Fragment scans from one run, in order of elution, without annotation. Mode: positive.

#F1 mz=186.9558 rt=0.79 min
ion 181.9498: 100 | ion 181.9014: 16 | ion 180.9763: 17 | ion 163.9376: 19 | ion 157.9742: 13 | ion 117.9555: 22 | ion 97.0886: 29

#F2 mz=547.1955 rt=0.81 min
ion 338.1079: 22 | ion 337.1039: 100 | ion 337.0406: 7 | ion 233.0753: 11

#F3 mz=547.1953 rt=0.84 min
ion 338.1087: 17 | ion 337.1033: 100 | ion 233.0794: 20

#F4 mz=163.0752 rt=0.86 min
ion 163.0729: 100 | ion 145.0910: 11 | ion 136.0704: 11 | ion 106.0320: 10 | ion 105.0342: 66

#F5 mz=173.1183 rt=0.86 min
ion 169.0314: 42 | ion 162.0073: 83 | ion 156.1616: 13 | ion 155.1131: 97 | ion 150.0138: 49 | ion 143.9968: 70 | ion 137.0444: 38 | ion 136.0066: 90 | ion 129.0864: 52 | ion 112.0806: 47 | ion 111.0833: 62 | ion 109.1006: 28 | ion 99.0806: 100 | ion 91.0516: 55

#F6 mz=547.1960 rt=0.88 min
ion 339.1186: 4 | ion 338.1067: 23 | ion 337.1056: 100 | ion 233.0793: 19

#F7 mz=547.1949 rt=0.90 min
ion 338.1103: 15 | ion 337.1043: 100 | ion 233.0782: 13

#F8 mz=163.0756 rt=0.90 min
ion 163.0778: 100 | ion 109.0679: 15 | ion 107.0711: 16 | ion 107.0109: 4 | ion 105.0311: 58

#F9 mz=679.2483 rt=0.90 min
ion 367.1483: 7 | ion 366.1375: 27 | ion 365.1350: 100 | ion 338.1053: 9 | ion 337.1032: 53

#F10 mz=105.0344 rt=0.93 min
ion 105.0664: 12 | ion 105.0337: 100

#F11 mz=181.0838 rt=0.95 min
ion 181.0818: 100 | ion 177.9587: 4 | ion 159.9727: 16 | ion 97.9713: 12 | ion 95.0531: 6

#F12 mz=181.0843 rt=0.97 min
ion 175.0218: 72 | ion 165.1145: 28 | ion 164.1358: 98 | ion 129.9790: 70 | ion 111.1114: 100 | ion 109.0904: 76 | ion 97.9657: 59 | ion 97.0527: 91

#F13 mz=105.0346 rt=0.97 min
ion 105.0692: 14 | ion 105.0339: 100 | ion 104.9907: 14 | ion 104.1116: 12 | ion 104.0719: 11

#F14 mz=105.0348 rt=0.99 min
ion 105.0737: 18 | ion 105.0333: 100

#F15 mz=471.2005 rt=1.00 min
ion 469.3186: 5 | ion 469.2722: 5 | ion 469.2460: 7 | ion 411.2291: 7 | ion 339.2300: 5 | ion 337.0928: 15 | ion 327.1693: 4 | ion 316.1414: 5 | ion 312.2646: 7 | ion 311.0621: 4 | ion 305.1272: 5 | ion 295.1237: 8 | ion 263.1212: 12 | ion 263.0799: 4 | ion 262.1094: 23 | ion 261.1105: 100 | ion 261.0535: 13 | ion 234.0723: 10 | ion 233.0776: 43 | ion 219.0832: 5 | ion 195.1089: 9 | ion 195.0741: 6 | ion 109.8453: 6

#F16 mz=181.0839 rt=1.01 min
ion 177.9680: 52 | ion 159.9691: 100 | ion 159.9219: 47 | ion 157.9451: 34 | ion 154.0514: 38 | ion 141.9600: 35 | ion 129.9630: 30 | ion 109.0629: 47 | ion 105.0338: 47

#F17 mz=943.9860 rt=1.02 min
ion 943.9890: 100 | ion 941.4791: 9 | ion 873.1380: 9 | ion 664.3702: 3 | ion 630.3091: 5 | ion 592.2157: 5 | ion 574.9974: 5 | ion 498.9886: 5 | ion 445.2076: 5 | ion 433.8510: 7 | ion 260.9446: 9

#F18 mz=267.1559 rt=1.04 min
ion 265.2542: 37 | ion 264.9519: 26 | ion 256.2130: 26 | ion 249.1347: 28 | ion 248.2527: 51 | ion 248.2155: 29 | ion 248.0595: 21 | ion 246.0438: 23 | ion 245.0749: 43 | ion 245.0502: 100 | ion 243.0701: 45 | ion 239.0227: 20 | ion 226.0623: 29 | ion 215.0171: 24 | ion 209.2011: 26 | ion 203.1887: 19 | ion 197.0094: 18 | ion 183.0611: 26 | ion 123.0640: 28 | ion 113.0995: 52 | ion 109.0851: 19

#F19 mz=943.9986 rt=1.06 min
ion 943.9992: 100 | ion 904.0013: 4 | ion 875.2432: 4 | ion 846.6593: 2 | ion 809.2446: 4 | ion 806.8784: 3 | ion 803.3204: 2 | ion 774.5919: 3 | ion 744.6207: 5 | ion 655.8359: 1 | ion 643.6498: 1 | ion 606.2559: 2 | ion 546.0240: 4 | ion 526.9060: 2 | ion 501.2570: 5 | ion 403.1257: 4 | ion 390.8206: 3 | ion 326.0020: 5 | ion 305.3376: 2 | ion 275.0897: 3 | ion 248.9973: 5 | ion 246.9286: 3

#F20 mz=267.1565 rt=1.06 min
ion 267.1559: 100 | ion 265.2512: 12 | ion 263.0570: 15 | ion 249.1844: 12 | ion 246.0129: 11 | ion 245.0484: 30 | ion 243.0365: 13 | ion 237.2233: 10 | ion 202.0889: 14 | ion 201.1816: 9 | ion 192.9950: 11 | ion 139.9237: 13 | ion 121.0790: 13 | ion 105.0390: 17

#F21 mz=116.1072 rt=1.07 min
ion 116.1079: 100 | ion 116.0924: 23 | ion 115.0426: 12

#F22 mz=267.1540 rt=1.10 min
ion 267.1520: 100 | ion 263.0475: 15 | ion 249.1472: 10 | ion 245.0739: 19 | ion 245.0465: 27 | ion 243.0480: 14 | ion 236.0774: 6 | ion 225.0288: 11 | ion 213.0737: 9 | ion 211.9984: 9 | ion 205.8899: 4 | ion 196.9896: 5 | ion 171.0918: 13 | ion 167.1054: 5 | ion 164.1487: 10 | ion 160.9904: 15 | ion 158.1162: 14 | ion 154.1307: 17 | ion 101.1321: 16

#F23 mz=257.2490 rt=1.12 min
ion 257.2496: 100 | ion 253.0607: 9 | ion 249.0880: 16 | ion 247.0739: 9 | ion 241.1328: 9 | ion 240.1325: 21 | ion 239.1750: 13 | ion 239.1380: 30 | ion 239.0605: 20 | ion 238.2238: 4 | ion 238.2043: 4 | ion 235.0963: 16 | ion 220.2134: 25 | ion 203.1797: 14 | ion 200.9805: 21 | ion 197.1223: 15 | ion 196.1714: 19 | ion 195.1275: 7 | ion 191.1486: 14 | ion 190.9730: 13 | ion 168.1400: 11 | ion 165.0805: 19 | ion 163.0730: 63 | ion 117.0712: 12 | ion 105.0294: 23 | ion 103.0773: 7

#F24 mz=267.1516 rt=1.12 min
ion 263.0428: 35 | ion 251.1292: 47 | ion 246.0175: 33 | ion 245.0509: 100 | ion 244.9453: 40 | ion 223.0931: 38 | ion 217.0606: 69 | ion 209.0828: 36 | ion 149.1339: 18 | ion 79.0562: 57

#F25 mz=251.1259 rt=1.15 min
ion 247.0892: 63 | ion 217.8247: 31 | ion 211.1379: 100 | ion 119.0773: 78

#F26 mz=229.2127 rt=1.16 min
ion 213.1006: 20 | ion 211.0866: 32 | ion 210.1884: 9 | ion 177.1495: 8 | ion 173.1220: 19 | ion 154.0976: 23 | ion 150.0699: 29 | ion 149.0611: 100 | ion 149.0367: 31 | ion 128.0436: 8 | ion 115.0791: 10 | ion 105.0229: 33

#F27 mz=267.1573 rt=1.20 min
ion 265.1571: 56 | ion 249.1445: 100 | ion 247.0951: 81 | ion 245.0518: 72 | ion 229.1978: 84 | ion 229.0805: 66 | ion 227.0272: 51 | ion 215.0144: 55 | ion 209.1108: 65 | ion 183.0996: 59 | ion 178.0491: 50 | ion 155.1040: 54 | ion 113.0610: 84 | ion 109.0999: 25 | ion 109.0644: 79 | ion 95.0889: 49 | ion 93.0675: 60

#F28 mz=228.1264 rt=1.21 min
ion 215.0135: 13 | ion 211.0932: 37 | ion 209.1837: 20 | ion 203.0932: 5 | ion 191.1045: 19 | ion 179.1348: 11 | ion 175.1150: 15 | ion 167.1432: 12 | ion 167.0991: 15 | ion 163.9320: 18 | ion 155.1026: 17 | ion 150.0634: 17 | ion 149.0618: 100 | ion 132.0902: 9 | ion 127.0771: 11 | ion 121.0290: 12 | ion 110.0634: 17 | ion 105.0368: 13 | ion 97.0988: 18 | ion 93.0604: 16

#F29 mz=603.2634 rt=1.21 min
ion 567.2394: 4 | ion 424.1223: 4 | ion 421.1552: 5 | ion 414.0727: 5 | ion 399.0858: 4 | ion 366.1428: 15 | ion 365.2415: 4 | ion 365.2143: 5 | ion 365.1355: 100 | ion 343.0421: 4 | ion 337.1088: 11 | ion 337.0540: 9 | ion 323.2485: 6 | ion 323.1825: 7 | ion 285.0806: 6 | ion 277.0966: 5 | ion 262.1144: 4 | ion 261.1079: 23

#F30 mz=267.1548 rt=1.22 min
ion 265.1155: 73 | ion 263.0817: 57 | ion 263.0528: 32 | ion 259.0745: 28 | ion 252.8809: 22 | ion 252.0826: 58 | ion 251.1893: 30 | ion 249.1460: 100 | ion 246.0518: 50 | ion 245.0538: 98 | ion 235.1966: 66 | ion 229.0847: 72 | ion 221.1564: 52 | ion 207.0304: 40 | ion 201.0145: 29 | ion 194.1649: 51 | ion 167.0633: 40 | ion 164.0666: 43 | ion 105.0325: 74

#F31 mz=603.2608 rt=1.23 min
ion 563.3689: 7 | ion 506.1144: 6 | ion 429.1783: 6 | ion 409.0399: 12 | ion 395.1647: 6 | ion 366.1338: 15 | ion 365.1363: 100 | ion 365.0324: 7 | ion 364.1938: 5 | ion 343.0287: 4 | ion 337.1008: 16 | ion 337.0676: 4 | ion 293.1001: 6 | ion 261.1011: 15 | ion 261.0560: 9 | ion 229.9312: 4

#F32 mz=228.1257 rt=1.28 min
ion 215.0276: 20 | ion 211.0965: 100 | ion 210.1475: 15 | ion 209.1809: 20 | ion 209.1515: 16 | ion 150.0379: 37 | ion 149.0587: 49 | ion 130.1078: 7 | ion 117.0553: 25 | ion 106.0348: 23 | ion 105.0269: 19 | ion 103.0759: 23 | ion 99.0836: 24 | ion 99.0703: 25

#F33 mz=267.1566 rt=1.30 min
ion 263.0454: 90 | ion 258.0576: 86 | ion 249.1604: 68 | ion 249.1303: 77 | ion 248.0914: 45 | ion 247.0839: 59 | ion 246.0757: 19 | ion 245.1806: 20 | ion 243.0491: 67 | ion 241.0071: 71 | ion 231.2182: 45 | ion 227.0405: 39 | ion 223.0071: 86 | ion 214.9943: 39 | ion 198.0201: 54 | ion 196.9948: 59 | ion 179.0043: 51 | ion 173.1116: 100 | ion 157.1276: 77 | ion 149.1332: 55 | ion 121.0595: 87

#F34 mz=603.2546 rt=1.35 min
ion 583.2631: 6 | ion 565.3484: 6 | ion 554.2563: 5 | ion 505.0100: 8 | ion 432.3582: 5 | ion 413.1048: 6 | ion 391.0164: 9 | ion 367.8205: 5 | ion 367.1368: 9 | ion 366.9559: 7 | ion 366.8111: 4 | ion 366.1236: 30 | ion 365.1350: 100 | ion 338.0555: 7 | ion 337.0916: 7 | ion 337.0623: 16 | ion 329.2075: 8 | ion 291.1219: 10 | ion 261.1148: 20 | ion 261.0406: 9 | ion 255.0371: 15 | ion 233.0977: 11 | ion 201.0420: 10 | ion 195.9788: 7 | ion 163.0774: 9 | ion 149.0659: 10

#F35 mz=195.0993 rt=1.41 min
ion 195.0955: 100 | ion 148.0487: 8

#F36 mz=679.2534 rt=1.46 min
ion 367.1342: 6 | ion 366.1406: 20 | ion 365.1373: 100 | ion 365.0290: 5 | ion 338.1038: 6 | ion 337.1073: 59

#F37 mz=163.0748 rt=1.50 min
ion 163.0761: 100 | ion 105.0316: 70

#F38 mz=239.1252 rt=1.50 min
ion 235.0795: 5 | ion 215.0610: 4 | ion 209.1184: 18 | ion 207.0653: 16 | ion 193.0958: 19 | ion 181.0523: 18 | ion 170.1952: 8 | ion 164.0752: 38 | ion 163.0706: 100 | ion 163.0454: 34 | ion 124.1050: 17 | ion 105.0293: 58 | ion 95.0464: 22

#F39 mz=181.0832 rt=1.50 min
ion 181.0836: 100 | ion 165.0775: 19 | ion 157.9754: 19 | ion 123.1047: 20 | ion 105.0306: 12 | ion 98.0618: 19 | ion 93.0654: 12 | ion 91.0529: 7

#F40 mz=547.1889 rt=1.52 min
ion 339.1100: 4 | ion 338.1100: 15 | ion 337.1045: 100 | ion 233.0803: 19

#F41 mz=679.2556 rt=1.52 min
ion 367.1460: 6 | ion 366.1378: 19 | ion 365.1346: 100 | ion 338.1133: 6 | ion 338.0888: 8 | ion 337.1035: 40

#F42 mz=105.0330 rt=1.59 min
ion 105.0335: 100 | ion 94.3329: 21

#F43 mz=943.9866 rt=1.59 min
ion 943.9762: 100 | ion 925.0143: 3 | ion 856.0068: 3 | ion 763.6604: 3 | ion 685.2859: 9 | ion 616.9792: 7 | ion 593.2598: 6 | ion 580.9368: 6 | ion 565.9781: 5 | ion 537.4894: 3 | ion 510.9076: 7 | ion 456.8193: 7 | ion 421.0880: 5 | ion 374.0810: 6 | ion 337.1136: 10 | ion 334.9182: 6 | ion 321.9460: 7 | ion 306.3734: 3 | ion 239.8588: 4 | ion 219.0595: 12

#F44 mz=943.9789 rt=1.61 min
ion 943.9762: 100 | ion 795.9661: 6 | ion 755.7397: 7 | ion 707.0608: 5 | ion 665.1650: 7 | ion 661.3186: 11 | ion 653.1541: 5 | ion 635.3417: 6 | ion 626.9982: 15 | ion 602.6688: 10 | ion 587.0091: 10 | ion 566.9476: 8 | ion 565.9761: 13 | ion 455.9526: 9 | ion 453.9316: 9 | ion 433.8040: 6 | ion 366.1537: 13 | ion 287.0619: 19 | ion 233.0699: 14 | ion 217.0640: 11 | ion 181.0823: 9

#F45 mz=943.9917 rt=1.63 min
ion 943.9823: 100 | ion 905.2242: 7 | ion 847.2527: 5 | ion 769.9974: 8 | ion 677.1860: 6 | ion 654.2859: 6 | ion 610.6367: 6 | ion 582.2571: 7 | ion 565.8939: 4 | ion 533.1414: 5 | ion 479.0901: 5 | ion 463.1105: 8 | ion 331.0020: 11

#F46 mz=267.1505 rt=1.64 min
ion 265.2381: 95 | ion 265.1165: 72 | ion 263.0691: 53 | ion 261.0298: 67 | ion 251.1831: 68 | ion 245.0414: 58 | ion 245.0273: 61 | ion 233.0965: 46 | ion 231.0993: 100 | ion 209.0654: 65 | ion 99.0443: 17

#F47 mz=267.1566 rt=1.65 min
ion 267.1545: 100 | ion 265.2306: 29 | ion 265.2087: 23 | ion 265.1790: 16 | ion 265.1015: 21 | ion 263.0562: 25 | ion 251.2385: 32 | ion 251.1975: 26 | ion 247.0686: 17 | ion 245.0914: 20 | ion 245.0449: 33 | ion 223.2058: 20 | ion 155.0749: 29 | ion 143.0963: 19 | ion 131.0712: 24 | ion 93.0753: 21 | ion 85.0878: 23

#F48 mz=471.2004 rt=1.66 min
ion 453.1521: 5 | ion 437.1490: 5 | ion 429.2099: 7 | ion 337.1104: 4 | ion 317.1273: 5 | ion 295.0375: 7 | ion 262.1200: 10 | ion 261.1099: 100 | ion 245.0476: 6 | ion 234.0820: 20 | ion 233.0790: 51 | ion 217.0763: 8 | ion 207.1756: 10 | ion 164.8982: 6

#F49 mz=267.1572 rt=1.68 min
ion 267.1539: 100 | ion 263.0581: 10 | ion 247.0627: 14 | ion 245.0554: 28 | ion 230.0674: 15 | ion 223.2067: 7 | ion 210.0837: 9 | ion 195.0267: 17 | ion 192.0554: 11 | ion 175.0611: 6 | ion 123.1209: 17 | ion 113.0992: 19 | ion 95.0853: 10

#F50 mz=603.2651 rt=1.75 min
ion 563.4084: 6 | ion 460.0696: 4 | ion 421.0992: 8 | ion 410.0636: 5 | ion 408.0479: 9 | ion 395.2450: 6 | ion 392.9739: 6 | ion 391.1468: 7 | ion 367.1324: 8 | ion 367.0672: 7 | ion 366.1331: 37 | ion 366.0775: 10 | ion 365.1339: 100 | ion 365.0483: 7 | ion 356.2404: 6 | ion 339.1993: 7 | ion 339.0348: 9 | ion 337.0882: 23 | ion 336.9772: 8 | ion 326.0017: 7 | ion 320.9463: 8 | ion 307.1927: 8 | ion 283.0214: 8 | ion 262.0987: 15 | ion 261.1183: 35 | ion 261.0574: 8 | ion 217.1034: 10 | ion 215.0635: 9

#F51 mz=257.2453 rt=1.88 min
ion 257.2426: 100 | ion 253.0664: 12 | ion 251.0459: 18 | ion 249.0466: 10 | ion 239.9980: 9 | ion 239.1107: 13 | ion 238.2272: 31 | ion 238.1753: 15 | ion 235.1040: 18 | ion 229.0349: 21 | ion 211.0623: 13 | ion 205.1154: 7 | ion 201.1257: 22 | ion 173.0088: 21 | ion 167.1442: 18 | ion 164.0839: 21 | ion 163.8544: 4 | ion 163.1346: 27 | ion 163.0771: 42 | ion 163.0429: 13 | ion 160.1202: 15 | ion 118.8988: 8 | ion 117.0658: 14 | ion 89.0592: 11

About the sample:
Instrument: maXis
Study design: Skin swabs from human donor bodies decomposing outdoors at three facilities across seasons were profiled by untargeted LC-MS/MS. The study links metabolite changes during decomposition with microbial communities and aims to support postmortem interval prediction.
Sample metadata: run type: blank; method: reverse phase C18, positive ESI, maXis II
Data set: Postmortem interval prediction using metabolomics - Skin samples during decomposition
